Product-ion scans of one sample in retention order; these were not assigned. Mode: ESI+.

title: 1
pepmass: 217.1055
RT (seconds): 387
No. & Mass & abundance \\
1 & 80.947 & 20 \\
2 & 143.924 & 9 \\
3 & 154.964 & 7 \\
4 & 217.108 & 100 \\

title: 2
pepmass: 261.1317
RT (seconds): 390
No. & Mass & abundance \\
1 & 81.058 & 6 \\
2 & 91.042 & 6 \\
3 & 92.949 & 6 \\
4 & 102.941 & 6 \\
5 & 107.051 & 3 \\
6 & 119.050 & 3 \\
7 & 121.012 & 3 \\
8 & 132.055 & 9 \\
9 & 137.066 & 5 \\
10 & 143.039 & 4 \\
11 & 146.071 & 3 \\
12 & 147.080 & 3 \\
13 & 152.985 & 8 \\
14 & 161.096 & 8 \\
15 & 162.983 & 4 \\
16 & 170.996 & 10 \\
17 & 174.070 & 4 \\
18 & 189.006 & 5 \\
19 & 194.014 & 6 \\
20 & 201.136 & 3 \\
21 & 204.104 & 3 \\
22 & 210.887 & 4 \\
23 & 220.865 & 6 \\
24 & 228.898 & 6 \\
25 & 229.037 & 5 \\
26 & 233.901 & 3 \\
27 & 238.000 & 4 \\
28 & 261.132 & 100 \\

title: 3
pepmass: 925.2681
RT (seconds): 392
No. & Mass & abundance \\
1 & 73.047 & 33 \\
2 & 91.057 & 40 \\
3 & 149.045 & 17 \\
4 & 167.056 & 40 \\
5 & 223.064 & 35 \\
6 & 225.043 & 65 \\
7 & 226.044 & 14 \\
8 & 239.097 & 10 \\
9 & 281.052 & 12 \\
10 & 285.011 & 69 \\
11 & 286.012 & 19 \\
12 & 287.009 & 10 \\
13 & 299.062 & 100 \\
14 & 300.062 & 29 \\
15 & 301.061 & 16 \\
16 & 342.994 & 9 \\
17 & 355.072 & 99 \\
18 & 356.071 & 40 \\
19 & 357.070 & 23 \\
20 & 359.030 & 60 \\
21 & 360.030 & 17 \\
22 & 371.103 & 68 \\
23 & 372.104 & 23 \\
24 & 373.095 & 14 \\
25 & 429.089 & 36 \\
26 & 430.093 & 17 \\
27 & 445.121 & 27 \\
28 & 446.124 & 13 \\

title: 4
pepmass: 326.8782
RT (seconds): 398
No. & Mass & abundance \\
1 & 90.977 & 61 \\
2 & 115.966 & 36 \\
3 & 150.949 & 30 \\
4 & 158.968 & 100 \\
5 & 165.930 & 25 \\
6 & 184.176 & 34 \\
7 & 186.223 & 72 \\
8 & 187.229 & 25 \\
9 & 212.874 & 18 \\
10 & 213.009 & 51 \\
11 & 216.893 & 23 \\
12 & 228.893 & 52 \\
13 & 234.906 & 17 \\
14 & 235.898 & 32 \\
15 & 244.879 & 14 \\
16 & 259.886 & 17 \\
17 & 261.891 & 20 \\
18 & 262.896 & 32 \\
19 & 263.896 & 43 \\
20 & 267.111 & 20 \\
21 & 270.936 & 30 \\
22 & 280.850 & 23 \\
23 & 282.113 & 16 \\
24 & 283.315 & 16 \\
25 & 285.010 & 26 \\
26 & 325.087 & 14 \\

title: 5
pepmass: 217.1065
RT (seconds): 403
No. & Mass & abundance \\
1 & 80.950 & 41 \\
2 & 90.976 & 7 \\
3 & 94.898 & 11 \\
4 & 133.931 & 5 \\
5 & 161.096 & 8 \\
6 & 217.105 & 100 \\

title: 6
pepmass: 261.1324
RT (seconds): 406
No. & Mass & abundance \\
1 & 71.082 & 5 \\
2 & 91.052 & 3 \\
3 & 92.950 & 3 \\
4 & 95.052 & 5 \\
5 & 103.940 & 4 \\
6 & 107.052 & 3 \\
7 & 116.971 & 4 \\
8 & 133.065 & 2 \\
9 & 133.975 & 3 \\
10 & 146.073 & 4 \\
11 & 147.080 & 2 \\
12 & 150.092 & 4 \\
13 & 152.981 & 5 \\
14 & 170.076 & 4 \\
15 & 178.991 & 5 \\
16 & 180.994 & 6 \\
17 & 190.086 & 3 \\
18 & 190.989 & 4 \\
19 & 194.015 & 14 \\
20 & 198.055 & 5 \\
21 & 203.055 & 3 \\
22 & 204.083 & 3 \\
23 & 206.121 & 4 \\
24 & 216.069 & 3 \\
25 & 229.070 & 3 \\
26 & 246.070 & 3 \\
27 & 258.918 & 4 \\
28 & 261.133 & 100 \\

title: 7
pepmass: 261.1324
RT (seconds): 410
No. & Mass & abundance \\
1 & 105.040 & 5 \\
2 & 105.069 & 3 \\
3 & 115.963 & 4 \\
4 & 116.048 & 2 \\
5 & 116.971 & 5 \\
6 & 121.062 & 6 \\
7 & 145.067 & 3 \\
8 & 145.101 & 3 \\
9 & 150.991 & 4 \\
10 & 161.098 & 3 \\
11 & 162.100 & 2 \\
12 & 170.961 & 2 \\
13 & 170.994 & 11 \\
14 & 178.133 & 2 \\
15 & 179.092 & 3 \\
16 & 189.085 & 4 \\
17 & 190.978 & 4 \\
18 & 194.013 & 12 \\
19 & 194.998 & 3 \\
20 & 200.061 & 3 \\
21 & 201.040 & 2 \\
22 & 228.055 & 3 \\
23 & 232.136 & 2 \\
24 & 233.899 & 3 \\
25 & 244.889 & 2 \\
26 & 245.160 & 6 \\
27 & 251.911 & 3 \\
28 & 261.133 & 100 \\

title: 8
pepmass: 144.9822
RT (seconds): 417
No. & Mass & abundance \\
1 & 80.941 & 4 \\
2 & 90.934 & 1 \\
3 & 98.951 & 13 \\
4 & 121.966 & 100 \\
5 & 122.965 & 2 \\
6 & 122.980 & 2 \\
7 & 123.963 & 2 \\
8 & 124.112 & 1 \\
9 & 131.962 & 16 \\
10 & 144.979 & 2 \\

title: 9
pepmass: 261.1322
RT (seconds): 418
No. & Mass & abundance \\
1 & 74.933 & 3 \\
2 & 105.046 & 3 \\
3 & 105.068 & 6 \\
4 & 116.049 & 3 \\
5 & 121.061 & 4 \\
6 & 128.054 & 5 \\
7 & 129.072 & 6 \\
8 & 131.089 & 3 \\
9 & 132.064 & 3 \\
10 & 147.081 & 6 \\
11 & 153.070 & 3 \\
12 & 158.071 & 4 \\
13 & 161.096 & 3 \\
14 & 170.998 & 10 \\
15 & 173.097 & 3 \\
16 & 177.827 & 3 \\
17 & 189.009 & 5 \\
18 & 189.095 & 3 \\
19 & 194.012 & 8 \\
20 & 203.094 & 5 \\
21 & 215.885 & 3 \\
22 & 217.080 & 5 \\
23 & 228.896 & 4 \\
24 & 230.855 & 3 \\
25 & 243.897 & 4 \\
26 & 244.149 & 3 \\
27 & 246.065 & 4 \\
28 & 261.133 & 100 \\

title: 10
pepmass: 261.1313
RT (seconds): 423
No. & Mass & abundance \\
1 & 89.078 & 3 \\
2 & 91.055 & 9 \\
3 & 96.946 & 4 \\
4 & 102.942 & 4 \\
5 & 107.053 & 4 \\
6 & 109.052 & 5 \\
7 & 129.071 & 4 \\
8 & 131.051 & 5 \\
9 & 133.098 & 4 \\
10 & 135.080 & 3 \\
11 & 146.074 & 3 \\
12 & 152.988 & 6 \\
13 & 154.965 & 3 \\
14 & 162.091 & 3 \\
15 & 171.001 & 6 \\
16 & 171.096 & 5 \\
17 & 174.050 & 3 \\
18 & 180.999 & 3 \\
19 & 185.045 & 6 \\
20 & 188.056 & 3 \\
21 & 194.013 & 6 \\
22 & 219.992 & 3 \\
23 & 220.169 & 5 \\
24 & 220.874 & 3 \\
25 & 228.890 & 4 \\
26 & 238.878 & 5 \\
27 & 259.259 & 4 \\
28 & 261.132 & 100 \\

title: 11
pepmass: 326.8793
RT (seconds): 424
No. & Mass & abundance \\
1 & 90.927 & 21 \\
2 & 90.976 & 34 \\
3 & 91.061 & 15 \\
4 & 110.957 & 12 \\
5 & 118.967 & 25 \\
6 & 158.935 & 23 \\
7 & 158.968 & 100 \\
8 & 165.113 & 17 \\
9 & 186.221 & 92 \\
10 & 192.870 & 51 \\
11 & 208.113 & 19 \\
12 & 220.970 & 15 \\
13 & 228.895 & 22 \\
14 & 235.899 & 18 \\
15 & 243.876 & 23 \\
16 & 246.908 & 24 \\
17 & 261.910 & 42 \\
18 & 263.889 & 11 \\
19 & 269.011 & 34 \\
20 & 282.050 & 33 \\
21 & 310.317 & 29 \\

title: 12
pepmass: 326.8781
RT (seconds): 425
No. & Mass & abundance \\
1 & 90.975 & 100 \\
2 & 92.944 & 24 \\
3 & 116.971 & 35 \\
4 & 121.063 & 27 \\
5 & 151.038 & 17 \\
6 & 186.222 & 70 \\
7 & 190.902 & 14 \\
8 & 191.106 & 21 \\
9 & 192.976 & 17 \\
10 & 210.879 & 27 \\
11 & 215.881 & 18 \\
12 & 235.898 & 18 \\
13 & 243.889 & 24 \\
14 & 258.878 & 17 \\
15 & 281.903 & 12 \\
16 & 293.885 & 19 \\

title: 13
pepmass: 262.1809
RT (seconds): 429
No. & Mass & abundance \\
1 & 75.949 & 5 \\
2 & 107.045 & 4 \\
3 & 116.973 & 5 \\
4 & 127.979 & 7 \\
5 & 134.065 & 7 \\
6 & 135.010 & 5 \\
7 & 145.066 & 8 \\
8 & 146.073 & 5 \\
9 & 147.058 & 7 \\
10 & 153.094 & 4 \\
11 & 157.080 & 5 \\
12 & 161.096 & 10 \\
13 & 163.102 & 5 \\
14 & 164.071 & 6 \\
15 & 164.107 & 12 \\
16 & 172.987 & 4 \\
17 & 173.097 & 8 \\
18 & 182.987 & 6 \\
19 & 189.088 & 15 \\
20 & 204.104 & 4 \\
21 & 219.131 & 6 \\
22 & 220.168 & 11 \\
23 & 220.877 & 12 \\
24 & 230.867 & 4 \\
25 & 233.900 & 12 \\
26 & 238.878 & 8 \\
27 & 239.006 & 5 \\
28 & 262.180 & 100 \\

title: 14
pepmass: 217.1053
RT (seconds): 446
No. & Mass & abundance \\
1 & 80.949 & 43 \\
2 & 82.944 & 11 \\
3 & 94.900 & 8 \\
4 & 158.154 & 11 \\
5 & 217.106 & 100 \\

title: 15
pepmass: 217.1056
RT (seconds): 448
No. & Mass & abundance \\
1 & 80.951 & 13 \\
2 & 106.038 & 9 \\
3 & 135.931 & 7 \\
4 & 159.064 & 10 \\
5 & 177.143 & 10 \\
6 & 217.107 & 100 \\

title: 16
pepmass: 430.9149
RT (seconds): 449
No. & Mass & abundance \\
1 & 71.083 & 6 \\
2 & 90.977 & 52 \\
3 & 104.064 & 7 \\
4 & 104.986 & 6 \\
5 & 117.961 & 12 \\
6 & 128.140 & 8 \\
7 & 130.161 & 6 \\
8 & 132.987 & 6 \\
9 & 133.965 & 8 \\
10 & 158.967 & 96 \\
11 & 172.885 & 7 \\
12 & 216.120 & 10 \\
13 & 223.043 & 7 \\
14 & 226.954 & 100 \\
15 & 236.995 & 6 \\
16 & 243.069 & 11 \\
17 & 265.103 & 5 \\
18 & 301.092 & 6 \\
19 & 311.296 & 35 \\
20 & 312.302 & 18 \\
21 & 330.251 & 7 \\
22 & 332.122 & 7 \\
23 & 336.040 & 8 \\
24 & 337.247 & 6 \\
25 & 362.201 & 9 \\
26 & 363.194 & 8 \\
27 & 367.160 & 7 \\
28 & 384.926 & 7 \\

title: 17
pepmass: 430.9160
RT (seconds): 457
No. & Mass & abundance \\
1 & 80.948 & 12 \\
2 & 90.975 & 92 \\
3 & 108.080 & 13 \\
4 & 135.118 & 9 \\
5 & 139.940 & 6 \\
6 & 156.988 & 7 \\
7 & 158.964 & 65 \\
8 & 159.969 & 7 \\
9 & 216.105 & 3 \\
10 & 216.918 & 3 \\
11 & 226.952 & 100 \\
12 & 229.017 & 4 \\
13 & 261.133 & 6 \\
14 & 288.264 & 5 \\
15 & 295.017 & 10 \\
16 & 295.091 & 11 \\
17 & 303.004 & 2 \\
18 & 311.300 & 55 \\
19 & 312.302 & 21 \\
20 & 313.140 & 3 \\
21 & 313.195 & 3 \\
22 & 339.169 & 5 \\
23 & 363.028 & 4 \\
24 & 364.977 & 4 \\
25 & 377.226 & 7 \\

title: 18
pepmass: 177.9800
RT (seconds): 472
No. & Mass & abundance \\
1 & 72.937 & 14 \\
2 & 79.023 & 4 \\
3 & 90.951 & 10 \\
4 & 91.038 & 21 \\
5 & 91.054 & 100 \\
6 & 94.898 & 4 \\
7 & 96.896 & 6 \\
8 & 101.950 & 4 \\
9 & 102.949 & 3 \\
10 & 114.904 & 6 \\
11 & 117.015 & 5 \\
12 & 118.917 & 5 \\
13 & 119.049 & 7 \\
14 & 120.943 & 5 \\
15 & 121.909 & 4 \\
16 & 122.904 & 6 \\
17 & 126.016 & 3 \\
18 & 132.912 & 4 \\
19 & 132.961 & 5 \\
20 & 134.956 & 7 \\
21 & 137.926 & 6 \\
22 & 137.973 & 7 \\
23 & 142.959 & 5 \\
24 & 150.012 & 5 \\
25 & 150.952 & 7 \\
26 & 152.967 & 6 \\
27 & 154.983 & 4 \\
28 & 169.926 & 4 \\

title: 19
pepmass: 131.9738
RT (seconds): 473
No. & Mass & abundance \\
1 & 72.935 & 34 \\
2 & 78.997 & 14 \\
3 & 80.992 & 10 \\
4 & 90.904 & 100 \\
5 & 90.947 & 30 \\
6 & 90.986 & 9 \\
7 & 91.895 & 8 \\
8 & 97.006 & 44 \\
9 & 99.006 & 14 \\
10 & 108.914 & 25 \\
11 & 114.972 & 7 \\
12 & 117.000 & 6 \\
13 & 117.016 & 8 \\
14 & 118.991 & 10 \\
15 & 126.920 & 16 \\
16 & 127.944 & 5 \\
17 & 128.973 & 7 \\

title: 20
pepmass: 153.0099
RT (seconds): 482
No. & Mass & abundance \\
1 & 74.929 & 10 \\
2 & 78.995 & 58 \\
3 & 88.990 & 14 \\
4 & 89.998 & 11 \\
5 & 90.949 & 49 \\
6 & 91.949 & 9 \\
7 & 96.916 & 9 \\
8 & 96.978 & 12 \\
9 & 97.007 & 100 \\
10 & 102.948 & 9 \\
11 & 107.913 & 8 \\
12 & 108.990 & 14 \\
13 & 109.011 & 54 \\
14 & 110.021 & 15 \\
15 & 120.941 & 7 \\
16 & 122.942 & 7 \\
17 & 122.965 & 16 \\
18 & 123.008 & 44 \\
19 & 124.085 & 9 \\
20 & 124.980 & 12 \\
21 & 125.946 & 7 \\
22 & 136.954 & 7 \\
23 & 137.932 & 7 \\
24 & 138.938 & 13 \\
25 & 138.999 & 12 \\
26 & 140.980 & 14 \\
27 & 141.987 & 7 \\
28 & 142.999 & 7 \\

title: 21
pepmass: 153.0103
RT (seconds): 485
No. & Mass & abundance \\
1 & 70.957 & 6 \\
2 & 72.938 & 29 \\
3 & 78.996 & 62 \\
4 & 79.021 & 43 \\
5 & 88.956 & 8 \\
6 & 90.949 & 19 \\
7 & 91.949 & 12 \\
8 & 97.008 & 100 \\
9 & 100.936 & 6 \\
10 & 101.016 & 13 \\
11 & 104.994 & 16 \\
12 & 107.974 & 7 \\
13 & 108.958 & 7 \\
14 & 108.987 & 7 \\
15 & 109.988 & 7 \\
16 & 110.018 & 9 \\
17 & 118.013 & 18 \\
18 & 120.940 & 6 \\
19 & 123.007 & 17 \\
20 & 123.930 & 7 \\
21 & 126.985 & 9 \\
22 & 132.012 & 10 \\
23 & 132.957 & 6 \\
24 & 137.929 & 22 \\
25 & 138.930 & 6 \\
26 & 140.982 & 58 \\
27 & 141.016 & 39 \\
28 & 150.967 & 9 \\

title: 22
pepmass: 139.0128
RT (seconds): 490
No. & Mass & abundance \\
1 & 78.995 & 16 \\
2 & 79.024 & 19 \\
3 & 86.990 & 64 \\
4 & 87.931 & 16 \\
5 & 90.980 & 17 \\
6 & 95.996 & 66 \\
7 & 97.006 & 100 \\
8 & 97.975 & 7 \\
9 & 99.005 & 20 \\
10 & 115.019 & 15 \\
11 & 120.965 & 10 \\
12 & 123.977 & 21 \\

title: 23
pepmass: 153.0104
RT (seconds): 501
No. & Mass & abundance \\
1 & 70.942 & 12 \\
2 & 72.936 & 4 \\
3 & 78.998 & 22 \\
4 & 79.021 & 19 \\
5 & 88.949 & 26 \\
6 & 90.948 & 38 \\
7 & 90.983 & 14 \\
8 & 97.008 & 100 \\
9 & 100.946 & 11 \\
10 & 104.992 & 17 \\
11 & 105.044 & 11 \\
12 & 106.972 & 8 \\
13 & 108.962 & 18 \\
14 & 109.012 & 10 \\
15 & 110.019 & 10 \\
16 & 115.976 & 10 \\
17 & 117.954 & 8 \\
18 & 123.011 & 25 \\
19 & 132.015 & 15 \\
20 & 141.015 & 21 \\
21 & 143.965 & 13 \\
22 & 150.961 & 8 \\

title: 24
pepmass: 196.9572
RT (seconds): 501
No. & Mass & abundance \\
1 & 72.933 & 13 \\
2 & 91.056 & 8 \\
3 & 97.006 & 8 \\
4 & 106.990 & 19 \\
5 & 119.933 & 17 \\
6 & 123.017 & 13 \\
7 & 125.001 & 12 \\
8 & 127.978 & 10 \\
9 & 128.925 & 11 \\
10 & 134.956 & 100 \\
11 & 136.989 & 13 \\
12 & 138.032 & 9 \\
13 & 138.942 & 16 \\
14 & 143.012 & 10 \\
15 & 150.952 & 6 \\
16 & 152.966 & 47 \\
17 & 174.978 & 16 \\
18 & 185.004 & 10 \\
19 & 186.987 & 12 \\
20 & 187.955 & 5 \\
21 & 190.948 & 9 \\

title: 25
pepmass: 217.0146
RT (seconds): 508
No. & Mass & abundance \\
1 & 70.068 & 2 \\
2 & 71.984 & 3 \\
3 & 78.998 & 22 \\
4 & 87.999 & 5 \\
5 & 88.990 & 5 \\
6 & 97.006 & 38 \\
7 & 104.957 & 4 \\
8 & 108.990 & 6 \\
9 & 120.990 & 16 \\
10 & 122.041 & 4 \\
11 & 123.980 & 14 \\
12 & 127.003 & 5 \\
13 & 132.963 & 4 \\
14 & 139.002 & 21 \\
15 & 140.999 & 4 \\
16 & 141.943 & 5 \\
17 & 141.988 & 47 \\
18 & 143.982 & 8 \\
19 & 150.985 & 3 \\
20 & 155.066 & 3 \\
21 & 157.012 & 100 \\
22 & 159.003 & 2 \\
23 & 193.950 & 2 \\
24 & 212.967 & 11 \\
25 & 217.018 & 13 \\

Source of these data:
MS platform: Maxis II HD Bruker q-TOF
Sample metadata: run type: blank
Project: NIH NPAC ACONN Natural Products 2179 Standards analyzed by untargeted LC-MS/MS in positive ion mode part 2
